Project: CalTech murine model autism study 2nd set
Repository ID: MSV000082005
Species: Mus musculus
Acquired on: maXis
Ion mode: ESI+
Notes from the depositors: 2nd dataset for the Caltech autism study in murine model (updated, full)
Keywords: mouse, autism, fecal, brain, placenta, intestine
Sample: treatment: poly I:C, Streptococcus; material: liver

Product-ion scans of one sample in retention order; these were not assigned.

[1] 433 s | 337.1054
mz <- c(169.021, 192.151, 207.177, 226.061, 227.089, 228.948, 235.035, 259.982, 260.996, 263.006, 300.175, 313.049, 335.226, 337.107)
intensity <- c(79, 44, 46, 56, 77, 49, 46, 46, 48, 61, 51, 48, 175, 999)

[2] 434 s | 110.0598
mz <- c(87.003, 93.022, 96.010, 99.014, 99.948, 105.016, 110.058)
intensity <- c(447, 197, 999, 757, 144, 166, 741)

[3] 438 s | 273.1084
mz <- c(85.033, 119.087, 126.026, 131.001, 135.080, 139.032, 148.039, 149.012, 167.022, 184.065, 206.070, 245.093, 267.154, 273.105)
intensity <- c(311, 361, 452, 195, 261, 427, 373, 759, 166, 207, 755, 203, 261, 999)

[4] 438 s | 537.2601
mz <- c(119.085, 120.088, 123.055, 124.056, 129.057, 133.062, 135.080, 281.138, 295.118, 337.259, 387.292, 405.135, 415.212, 416.215)
intensity <- c(973, 106, 999, 38, 36, 46, 338, 197, 38, 36, 45, 36, 742, 220)

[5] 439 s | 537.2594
mz <- c(111.045, 119.085, 120.092, 123.055, 124.059, 130.066, 133.068, 135.083, 281.141, 415.118, 415.212, 416.212, 445.290, 455.428)
intensity <- c(55, 562, 79, 999, 112, 45, 47, 286, 255, 48, 599, 65, 71, 54)

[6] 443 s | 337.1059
mz <- c(133.099, 141.068, 150.139, 169.020, 203.177, 242.930, 263.010, 277.005, 285.227, 288.983, 319.288, 335.218, 335.306, 337.106)
intensity <- c(43, 37, 47, 116, 41, 42, 45, 51, 46, 46, 43, 536, 49, 999)

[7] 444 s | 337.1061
mz <- c(130.998, 151.010, 154.935, 161.133, 170.099, 187.151, 227.947, 246.994, 266.209, 289.136, 292.895, 335.140, 335.221, 337.105)
intensity <- c(92, 147, 85, 85, 92, 114, 103, 77, 85, 103, 111, 74, 575, 999)

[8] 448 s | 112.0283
mz <- c(79.016, 84.014, 88.027, 93.021, 97.006, 97.114, 99.020, 100.005, 102.023, 108.025, 112.029)
intensity <- c(56, 190, 46, 311, 58, 42, 44, 65, 28, 49, 999)

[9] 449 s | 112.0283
mz <- c(81.007, 84.016, 88.009, 90.014, 90.053, 93.020, 97.019, 98.005, 99.019, 100.012, 103.024, 106.014, 109.013, 112.029)
intensity <- c(31, 129, 29, 61, 24, 217, 29, 24, 150, 19, 48, 44, 29, 999)

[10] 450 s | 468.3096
mz <- c(86.095, 104.107, 115.077, 125.000, 163.016, 184.072, 258.111, 338.948, 346.051, 375.106, 391.664, 451.330, 465.377, 468.313)
intensity <- c(38, 307, 48, 93, 57, 647, 58, 38, 43, 48, 38, 44, 64, 999)

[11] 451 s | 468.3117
mz <- c(75.951, 99.085, 163.078, 184.074, 185.078, 187.141, 239.952, 285.245, 340.083, 345.003, 366.073, 424.077, 435.183, 468.312)
intensity <- c(87, 63, 61, 282, 70, 65, 70, 72, 63, 65, 65, 111, 78, 999)

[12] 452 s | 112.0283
mz <- c(84.015, 88.001, 88.021, 89.021, 93.022, 93.062, 96.010, 97.029, 99.020, 100.005, 102.011, 106.013, 106.028, 112.029)
intensity <- c(107, 26, 27, 30, 201, 15, 10, 60, 205, 30, 35, 35, 25, 999)

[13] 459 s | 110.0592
mz <- c(87.004, 90.908, 93.018, 98.015, 99.011, 105.014, 110.061)
intensity <- c(689, 370, 310, 198, 749, 267, 999)

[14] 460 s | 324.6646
mz <- c(84.096, 158.046, 180.955, 184.071, 191.025, 216.975, 221.069, 240.101, 251.015, 263.139, 278.696, 285.292, 288.153, 299.144)
intensity <- c(659, 613, 726, 999, 636, 636, 795, 636, 659, 772, 999, 863, 681, 659)

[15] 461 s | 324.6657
mz <- c(104.108, 125.002, 135.991, 165.037, 178.168, 180.957, 190.963, 228.072, 230.156, 235.042, 279.118, 279.143, 308.167, 323.049)
intensity <- c(599, 472, 490, 545, 563, 454, 436, 436, 618, 472, 999, 890, 636, 745)

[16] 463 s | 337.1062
mz <- c(93.069, 106.130, 151.098, 193.998, 221.075, 231.005, 247.181, 250.203, 256.987, 280.160, 296.068, 326.029, 335.220, 337.107)
intensity <- c(86, 72, 78, 130, 83, 89, 72, 94, 72, 75, 72, 80, 219, 999)

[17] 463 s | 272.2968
mz <- c(159.007, 173.008, 177.007, 188.922, 201.175, 225.002, 231.150, 235.164, 239.046, 240.093, 242.934, 254.244, 254.282, 272.300)
intensity <- c(89, 121, 99, 73, 115, 89, 102, 67, 83, 64, 83, 89, 86, 999)

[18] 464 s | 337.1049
mz <- c(87.041, 112.027, 116.066, 121.102, 170.987, 221.156, 237.159, 252.253, 276.000, 290.077, 321.202, 327.132, 335.224, 337.105)
intensity <- c(55, 55, 82, 66, 77, 100, 89, 80, 57, 116, 61, 61, 225, 999)

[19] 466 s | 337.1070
mz <- c(89.077, 93.031, 107.076, 109.101, 112.119, 142.016, 173.009, 204.994, 215.994, 251.124, 303.014, 335.150, 335.227, 337.106)
intensity <- c(74, 99, 69, 58, 80, 55, 71, 60, 55, 55, 77, 60, 140, 999)

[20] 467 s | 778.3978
mz <- c(122.060, 152.067, 188.093, 220.039, 276.074, 313.274, 314.278, 351.264, 532.307, 533.305, 562.323, 743.385, 760.384, 778.403)
intensity <- c(123, 116, 134, 115, 70, 871, 172, 66, 452, 113, 67, 66, 170, 999)

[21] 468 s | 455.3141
mz <- c(83.087, 140.068, 148.994, 172.125, 254.205, 257.223, 383.040, 390.097, 395.130, 399.093, 409.182, 417.956, 453.218, 455.315)
intensity <- c(76, 76, 111, 89, 85, 95, 82, 85, 92, 130, 92, 98, 95, 999)

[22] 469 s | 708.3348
mz <- c(166.052, 167.054, 196.061, 214.071, 232.088, 262.129, 361.274, 362.280, 487.222, 505.231, 624.294, 654.303, 690.330, 708.340)
intensity <- c(999, 497, 663, 507, 249, 239, 351, 234, 307, 663, 283, 253, 575, 463)

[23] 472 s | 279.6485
mz <- c(86.096, 98.986, 118.921, 124.997, 162.947, 182.995, 184.072, 186.075, 192.137, 198.109, 198.976, 201.970, 228.984, 240.098)
intensity <- c(208, 166, 233, 129, 146, 171, 533, 133, 179, 146, 246, 179, 133, 999)

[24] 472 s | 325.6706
mz <- c(104.108, 112.993, 124.996, 181.026, 184.073, 189.960, 240.102, 247.153, 271.145, 280.147, 286.248, 289.153, 300.159, 320.195)
intensity <- c(339, 226, 184, 505, 999, 184, 916, 202, 196, 535, 214, 196, 339, 238)

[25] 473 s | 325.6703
mz <- c(85.022, 151.068, 181.020, 184.072, 224.048, 240.051, 240.100, 279.889, 280.150, 281.048, 281.104, 282.277, 289.162, 319.189)
intensity <- c(128, 177, 187, 999, 128, 162, 413, 128, 930, 128, 138, 138, 335, 128)

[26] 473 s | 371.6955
mz <- c(97.104, 124.998, 184.074, 228.980, 240.099, 271.152, 280.146, 319.194, 325.670, 337.203, 337.268, 338.206, 355.215, 369.250)
intensity <- c(178, 185, 142, 113, 534, 113, 999, 156, 665, 509, 113, 182, 134, 131)

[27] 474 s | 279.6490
mz <- c(85.062, 86.100, 104.107, 131.006, 135.121, 166.064, 166.984, 172.959, 181.024, 184.077, 198.960, 208.055, 240.101, 242.111)
intensity <- c(305, 337, 337, 284, 294, 421, 326, 284, 505, 820, 400, 263, 999, 368)

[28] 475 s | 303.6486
mz <- c(98.984, 125.001, 131.003, 134.109, 172.950, 175.152, 181.032, 184.072, 198.967, 203.067, 216.979, 229.073, 240.101, 283.144)
intensity <- c(172, 248, 294, 155, 172, 197, 302, 575, 416, 189, 197, 155, 999, 147)

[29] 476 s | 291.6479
mz <- c(86.099, 124.995, 139.031, 151.098, 172.955, 178.023, 181.034, 184.077, 188.970, 240.099, 250.975, 257.036, 269.160, 285.138)
intensity <- c(666, 809, 491, 587, 904, 428, 619, 919, 412, 999, 396, 428, 396, 571)

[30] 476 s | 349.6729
mz <- c(85.066, 125.000, 174.993, 184.069, 214.983, 240.101, 259.028, 275.092, 303.027, 304.151, 319.142, 330.137, 339.130, 340.147)
intensity <- c(377, 422, 215, 259, 192, 999, 207, 207, 222, 651, 266, 422, 237, 200)

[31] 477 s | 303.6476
mz <- c(86.095, 104.106, 148.117, 154.944, 170.991, 184.073, 190.965, 215.076, 216.967, 241.101, 242.110, 252.103, 254.267, 287.200)
intensity <- c(697, 999, 469, 378, 394, 954, 515, 515, 545, 394, 772, 409, 424, 530)

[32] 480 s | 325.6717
mz <- c(104.108, 167.044, 184.075, 192.963, 198.970, 228.982, 240.101, 250.111, 279.832, 280.128, 280.153, 283.125, 289.156, 300.156)
intensity <- c(166, 211, 859, 153, 173, 173, 299, 238, 221, 279, 999, 136, 873, 197)

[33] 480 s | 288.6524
mz <- c(118.922, 124.993, 140.985, 181.055, 184.080, 205.242, 216.983, 236.125, 240.096, 242.078, 254.942, 258.016, 269.306, 287.131)
intensity <- c(402, 390, 413, 345, 356, 356, 390, 436, 999, 356, 368, 333, 379, 379)

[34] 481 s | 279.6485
mz <- c(81.068, 104.107, 109.103, 125.001, 131.004, 154.945, 163.153, 167.057, 181.026, 184.072, 198.968, 216.980, 240.100, 275.206)
intensity <- c(522, 710, 227, 437, 278, 596, 233, 346, 250, 999, 204, 545, 630, 250)

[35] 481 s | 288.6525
mz <- c(86.099, 87.103, 104.107, 125.000, 141.002, 167.043, 179.014, 184.074, 210.974, 240.099, 246.994, 255.994, 274.011, 287.135)
intensity <- c(380, 340, 999, 789, 320, 500, 450, 749, 420, 639, 390, 370, 330, 450)

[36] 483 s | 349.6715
mz <- c(118.920, 161.857, 167.044, 184.072, 216.977, 228.980, 265.834, 295.078, 303.894, 304.152, 306.133, 313.162, 314.075, 335.283)
intensity <- c(113, 95, 113, 486, 181, 136, 95, 130, 116, 999, 101, 104, 160, 130)

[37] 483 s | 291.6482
mz <- c(87.096, 104.105, 124.999, 131.002, 131.028, 136.937, 154.941, 184.073, 185.071, 190.967, 210.977, 261.024, 263.124, 278.155)
intensity <- c(491, 777, 507, 476, 523, 571, 539, 999, 713, 507, 666, 571, 618, 444)

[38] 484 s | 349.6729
mz <- c(104.105, 118.917, 125.001, 154.936, 158.046, 175.041, 180.961, 184.073, 217.011, 257.199, 297.358, 302.128, 304.150, 327.656)
intensity <- c(566, 250, 375, 283, 408, 308, 391, 416, 266, 383, 325, 283, 999, 266)

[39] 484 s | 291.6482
mz <- c(116.108, 153.095, 167.044, 169.028, 184.075, 189.006, 195.014, 198.047, 206.987, 217.041, 223.021, 228.981, 251.127, 253.107)
intensity <- c(406, 423, 999, 440, 830, 508, 406, 406, 440, 457, 457, 593, 440, 423)

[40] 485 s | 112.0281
mz <- c(75.010, 84.009, 88.001, 88.026, 88.066, 90.014, 93.019, 95.025, 97.011, 99.020, 101.013, 106.013, 109.019, 112.028)
intensity <- c(56, 28, 54, 26, 29, 62, 179, 27, 84, 101, 32, 38, 40, 999)

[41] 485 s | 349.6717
mz <- c(80.953, 104.105, 155.089, 192.090, 198.967, 240.067, 240.100, 248.011, 266.997, 299.212, 304.150, 316.135, 333.273, 343.155)
intensity <- c(224, 203, 195, 188, 311, 282, 188, 217, 195, 188, 999, 217, 275, 275)

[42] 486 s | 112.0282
mz <- c(88.003, 88.020, 90.009, 91.032, 93.019, 97.000, 98.006, 98.993, 99.020, 99.083, 103.020, 107.013, 110.016, 112.028)
intensity <- c(36, 73, 25, 70, 416, 64, 61, 61, 338, 38, 45, 45, 52, 999)

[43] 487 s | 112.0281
mz <- c(75.009, 84.015, 89.003, 90.015, 93.020, 97.009, 98.005, 99.021, 100.010, 103.024, 106.025, 107.008, 109.021, 112.029)
intensity <- c(42, 86, 37, 75, 224, 70, 49, 91, 58, 39, 46, 33, 33, 999)

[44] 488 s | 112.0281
mz <- c(84.014, 88.004, 93.019, 95.938, 97.008, 98.007, 99.021, 101.030, 103.024, 106.018, 107.013, 109.020, 112.028)
intensity <- c(157, 55, 308, 63, 171, 91, 286, 116, 121, 127, 61, 116, 999)

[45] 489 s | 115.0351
mz <- c(74.938, 90.948, 92.949, 101.017, 115.036)
intensity <- c(78, 161, 74, 121, 999)

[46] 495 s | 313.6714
mz <- c(104.106, 123.060, 149.008, 167.019, 167.047, 180.946, 184.074, 198.969, 228.980, 240.099, 254.994, 272.999, 277.159, 313.672)
intensity <- c(86, 51, 63, 42, 104, 50, 265, 59, 83, 82, 43, 43, 88, 999)

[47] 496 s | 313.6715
mz <- c(104.106, 131.002, 149.012, 149.060, 167.016, 184.067, 198.969, 210.964, 228.978, 240.098, 276.893, 277.154, 286.157, 313.675)
intensity <- c(131, 94, 75, 93, 97, 100, 117, 91, 97, 79, 73, 290, 265, 999)

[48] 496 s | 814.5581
mz <- c(86.096, 104.107, 313.273, 459.250, 460.252, 496.333, 518.196, 518.319, 519.325, 520.329)
intensity <- c(31, 162, 57, 312, 68, 31, 25, 999, 261, 37)

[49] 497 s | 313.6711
mz <- c(104.106, 131.002, 149.057, 167.021, 180.962, 184.074, 190.960, 216.979, 240.098, 244.029, 276.056, 277.157, 286.161, 313.671)
intensity <- c(123, 170, 165, 89, 132, 294, 110, 97, 126, 90, 110, 237, 111, 999)

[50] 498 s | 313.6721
mz <- c(86.100, 149.013, 149.059, 154.943, 167.024, 180.957, 184.077, 210.971, 228.985, 240.097, 277.152, 293.063, 296.060, 313.674)
intensity <- c(120, 136, 227, 125, 177, 104, 310, 110, 120, 120, 209, 115, 117, 999)

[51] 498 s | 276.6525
mz <- c(96.050, 107.083, 123.117, 137.130, 159.110, 184.070, 188.153, 195.142, 223.177, 230.135, 239.243, 241.017, 253.011, 261.225)
intensity <- c(674, 558, 674, 953, 697, 999, 558, 627, 767, 720, 720, 790, 558, 859)

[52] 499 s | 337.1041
mz <- c(118.078, 136.978, 149.015, 169.021, 177.026, 193.039, 242.113, 263.008, 263.140, 281.247, 283.152, 285.141, 333.145, 337.106)
intensity <- c(120, 120, 116, 120, 132, 140, 124, 132, 108, 120, 116, 108, 148, 999)

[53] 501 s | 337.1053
mz <- c(106.907, 131.000, 181.094, 200.007, 207.099, 223.050, 225.991, 240.102, 241.016, 274.093, 293.163, 327.170, 330.943, 337.104)
intensity <- c(53, 119, 87, 62, 119, 57, 62, 78, 62, 60, 62, 73, 57, 999)

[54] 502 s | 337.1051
mz <- c(115.037, 184.077, 187.987, 190.968, 207.102, 225.071, 226.162, 249.186, 254.967, 261.042, 262.959, 290.066, 335.226, 337.106)
intensity <- c(62, 115, 92, 95, 58, 67, 85, 65, 62, 60, 62, 58, 81, 999)

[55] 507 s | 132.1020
mz <- c(86.096, 112.028, 113.016, 113.964, 120.026, 121.035, 121.961, 129.032, 132.100)
intensity <- c(755, 478, 117, 127, 122, 188, 52, 98, 999)

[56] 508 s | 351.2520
mz <- c(108.914, 131.001, 167.021, 203.000, 223.059, 236.806, 250.970, 259.028, 272.121, 278.058, 315.154, 349.200, 349.241, 351.248)
intensity <- c(114, 110, 171, 134, 134, 110, 114, 183, 110, 138, 146, 146, 162, 999)

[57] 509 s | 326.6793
mz <- c(104.108, 108.103, 124.996, 131.003, 142.909, 149.016, 167.041, 184.072, 195.119, 229.199, 280.757, 290.166, 302.178, 310.176)
intensity <- c(555, 262, 380, 389, 293, 293, 254, 777, 246, 396, 270, 999, 309, 412)

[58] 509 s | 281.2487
mz <- c(91.055, 95.084, 97.102, 112.991, 113.138, 131.002, 140.154, 141.143, 151.114, 184.068, 191.148, 213.096, 216.978, 263.240)
intensity <- c(478, 549, 999, 394, 591, 436, 380, 520, 394, 506, 436, 380, 464, 689)

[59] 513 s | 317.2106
mz <- c(131.006, 133.063, 149.061, 167.023, 188.960, 210.965, 216.983, 223.050, 226.931, 260.976, 272.075, 282.115, 315.145, 317.212)
intensity <- c(125, 121, 261, 110, 92, 88, 88, 88, 121, 110, 92, 99, 103, 999)

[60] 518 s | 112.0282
mz <- c(79.996, 84.015, 89.001, 93.019, 94.022, 97.012, 97.029, 98.006, 99.006, 99.019, 106.013, 107.011, 109.023, 112.029)
intensity <- c(63, 109, 90, 482, 56, 65, 65, 102, 133, 157, 80, 53, 143, 999)

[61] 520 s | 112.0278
mz <- c(84.018, 88.005, 88.021, 90.018, 93.019, 97.008, 98.006, 98.993, 99.008, 99.020, 100.011, 106.018, 107.014, 112.028)
intensity <- c(39, 40, 73, 72, 153, 118, 84, 42, 40, 42, 77, 130, 80, 999)

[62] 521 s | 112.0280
mz <- c(88.003, 89.003, 90.025, 90.949, 93.018, 97.009, 99.023, 100.013, 103.024, 106.014, 107.014, 108.024, 109.017, 112.028)
intensity <- c(100, 84, 53, 57, 169, 308, 310, 61, 52, 333, 32, 32, 20, 999)

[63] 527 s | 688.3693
mz <- c(124.038, 166.052, 167.055, 196.059, 214.073, 341.307, 342.312, 526.310, 604.325, 634.345, 652.352, 653.364, 670.359, 688.363)
intensity <- c(157, 559, 177, 180, 751, 999, 293, 171, 236, 157, 426, 145, 154, 281)

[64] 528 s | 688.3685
mz <- c(166.049, 168.067, 196.062, 214.073, 232.082, 341.305, 342.306, 343.311, 488.509, 604.329, 652.343, 670.358, 671.355, 688.366)
intensity <- c(477, 101, 424, 999, 261, 387, 123, 123, 101, 401, 289, 376, 247, 323)

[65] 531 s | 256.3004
mz <- c(132.959, 143.113, 183.204, 184.991, 203.006, 214.999, 215.926, 223.023, 223.050, 237.124, 237.222, 239.008, 254.163, 256.300)
intensity <- c(107, 148, 103, 125, 255, 139, 116, 121, 224, 170, 121, 318, 121, 999)

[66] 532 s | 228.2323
mz <- c(98.106, 100.073, 163.964, 167.078, 168.976, 186.944, 187.041, 187.952, 187.985, 198.976, 204.962, 205.002, 219.183, 228.233)
intensity <- c(112, 116, 101, 119, 104, 179, 112, 97, 86, 104, 86, 104, 149, 999)

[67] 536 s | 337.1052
mz <- c(89.058, 167.026, 185.998, 224.096, 225.008, 240.049, 240.103, 250.957, 297.922, 299.852, 329.138, 332.831, 335.180, 337.104)
intensity <- c(48, 52, 68, 54, 60, 76, 48, 60, 68, 64, 52, 66, 50, 999)

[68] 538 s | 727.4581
mz <- c(210.943, 229.976, 291.231, 303.141, 375.203, 391.196, 419.227, 478.767, 567.984, 601.330, 639.301, 641.346, 724.512, 727.460)
intensity <- c(13, 12, 13, 12, 14, 13, 12, 13, 13, 21, 18, 47, 26, 999)

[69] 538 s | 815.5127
mz <- c(89.059, 139.088, 176.921, 178.159, 187.122, 266.205, 419.236, 734.125, 751.019, 759.506, 800.122, 811.557, 812.594, 815.510)
intensity <- c(38, 22, 25, 23, 21, 27, 23, 23, 23, 29, 26, 68, 44, 999)

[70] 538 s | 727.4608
mz <- c(89.062, 133.977, 184.075, 248.182, 262.080, 267.919, 495.240, 636.701, 639.278, 641.360, 719.162, 723.500, 724.515, 727.460)
intensity <- c(11, 13, 17, 13, 13, 12, 13, 12, 34, 12, 17, 16, 21, 999)

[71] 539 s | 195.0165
mz <- c(135.042, 158.019, 195.017)
intensity <- c(999, 265, 279)

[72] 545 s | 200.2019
mz <- c(149.012, 155.972, 155.988, 162.095, 174.900, 178.951, 182.191, 197.087, 200.204)
intensity <- c(82, 78, 75, 99, 85, 61, 68, 78, 999)

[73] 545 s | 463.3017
mz <- c(149.015, 162.906, 176.143, 217.103, 222.982, 224.981, 237.008, 255.207, 295.793, 354.968, 391.096, 401.173, 461.423, 463.301)
intensity <- c(80, 63, 69, 84, 67, 69, 73, 67, 65, 67, 104, 95, 65, 999)

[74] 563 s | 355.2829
mz <- c(85.046, 96.087, 117.075, 120.062, 131.086, 137.080, 196.911, 279.143, 290.953, 325.746, 331.296, 342.966, 351.982, 355.284)
intensity <- c(141, 101, 203, 109, 98, 134, 98, 109, 116, 105, 275, 138, 112, 999)

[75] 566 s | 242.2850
mz <- c(84.043, 128.062, 161.095, 178.987, 184.954, 186.993, 195.004, 198.990, 204.864, 215.986, 218.028, 225.094, 235.056, 242.287)
intensity <- c(75, 44, 68, 51, 68, 75, 49, 44, 47, 49, 44, 51, 51, 999)

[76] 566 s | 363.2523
mz <- c(97.102, 168.984, 204.985, 214.990, 221.083, 235.968, 286.916, 307.154, 321.844, 328.150, 330.051, 343.073, 361.207, 363.250)
intensity <- c(89, 80, 86, 99, 191, 96, 77, 111, 83, 89, 80, 108, 80, 999)

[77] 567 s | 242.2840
mz <- c(83.083, 132.987, 143.997, 150.989, 152.967, 158.099, 168.981, 172.075, 175.049, 178.966, 197.058, 203.881, 221.134, 242.286)
intensity <- c(137, 48, 70, 67, 40, 62, 62, 51, 32, 67, 54, 64, 94, 999)

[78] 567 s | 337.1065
mz <- c(131.001, 156.888, 160.933, 162.913, 172.954, 175.997, 190.894, 206.996, 210.899, 236.947, 254.966, 264.013, 322.173, 337.104)
intensity <- c(116, 149, 130, 125, 149, 205, 135, 121, 121, 125, 177, 121, 125, 999)

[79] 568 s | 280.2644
mz <- c(97.100, 107.080, 123.112, 147.115, 152.125, 166.985, 168.141, 179.176, 232.973, 239.011, 245.226, 263.240, 264.240, 280.267)
intensity <- c(84, 84, 101, 143, 95, 138, 81, 107, 98, 90, 166, 185, 121, 999)

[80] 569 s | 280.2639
mz <- c(80.945, 86.093, 114.090, 149.030, 150.058, 195.022, 198.128, 228.061, 257.018, 258.151, 263.242, 264.244, 268.971, 280.266)
intensity <- c(138, 98, 236, 240, 131, 127, 124, 113, 109, 116, 541, 142, 109, 999)

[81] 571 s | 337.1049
mz <- c(154.966, 193.993, 197.005, 201.012, 202.965, 223.052, 258.912, 274.947, 276.933, 278.836, 293.214, 304.168, 304.968, 337.108)
intensity <- c(87, 65, 65, 109, 106, 72, 72, 125, 65, 82, 68, 80, 99, 999)

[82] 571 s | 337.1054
mz <- c(97.099, 117.072, 130.999, 131.089, 199.210, 226.942, 230.918, 236.935, 244.902, 266.940, 272.879, 276.921, 294.899, 337.108)
intensity <- c(106, 111, 192, 111, 115, 111, 102, 192, 106, 111, 115, 123, 139, 999)

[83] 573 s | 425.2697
mz <- c(85.024, 144.059, 169.025, 231.085, 233.780, 241.889, 266.835, 292.996, 338.020, 349.861, 393.291, 405.664, 423.058, 425.270)
intensity <- c(95, 116, 129, 112, 112, 103, 90, 99, 134, 108, 90, 90, 90, 999)

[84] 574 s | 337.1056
mz <- c(80.946, 115.036, 125.019, 130.992, 166.988, 184.990, 195.042, 205.091, 236.951, 279.918, 282.972, 305.674, 335.222, 337.106)
intensity <- c(139, 124, 267, 143, 124, 148, 134, 143, 143, 143, 139, 139, 148, 999)

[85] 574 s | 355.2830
mz <- c(86.095, 118.073, 159.111, 195.018, 242.907, 290.927, 292.926, 324.945, 327.903, 331.302, 332.329, 333.303, 353.286, 355.281)
intensity <- c(149, 166, 230, 122, 149, 171, 122, 140, 149, 301, 126, 207, 149, 999)

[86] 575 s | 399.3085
mz <- c(118.085, 187.028, 188.107, 224.100, 296.953, 300.031, 302.266, 316.896, 320.912, 337.250, 380.335, 381.306, 393.915, 399.308)
intensity <- c(78, 61, 58, 61, 63, 58, 90, 66, 75, 73, 58, 63, 58, 999)

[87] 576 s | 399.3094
mz <- c(85.022, 194.071, 228.909, 246.239, 251.915, 295.869, 306.879, 308.899, 317.988, 329.942, 330.938, 363.263, 378.981, 399.310)
intensity <- c(73, 123, 65, 76, 84, 68, 63, 71, 86, 63, 81, 89, 71, 999)

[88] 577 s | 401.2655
mz <- c(115.034, 117.067, 193.974, 198.926, 218.929, 245.941, 259.048, 294.965, 306.898, 308.912, 355.141, 379.005, 399.310, 401.270)
intensity <- c(96, 59, 69, 57, 57, 61, 59, 61, 98, 69, 71, 82, 999, 558)

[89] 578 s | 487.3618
mz <- c(123.053, 201.121, 206.957, 226.250, 296.859, 365.162, 374.179, 375.914, 396.664, 428.491, 428.998, 440.907, 484.314, 487.363)
intensity <- c(27, 27, 28, 29, 27, 35, 38, 26, 49, 29, 43, 28, 25, 999)

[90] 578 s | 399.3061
mz <- c(115.036, 184.885, 197.125, 213.015, 217.002, 235.087, 244.974, 273.152, 285.101, 307.004, 315.152, 368.678, 388.006, 399.308)
intensity <- c(40, 43, 37, 37, 49, 52, 54, 40, 49, 46, 58, 58, 45, 999)

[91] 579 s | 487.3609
mz <- c(132.993, 145.020, 155.010, 157.019, 217.943, 229.044, 247.087, 251.067, 252.040, 317.953, 358.814, 359.146, 408.448, 487.359)
intensity <- c(95, 56, 47, 67, 73, 47, 47, 45, 48, 60, 80, 147, 60, 999)
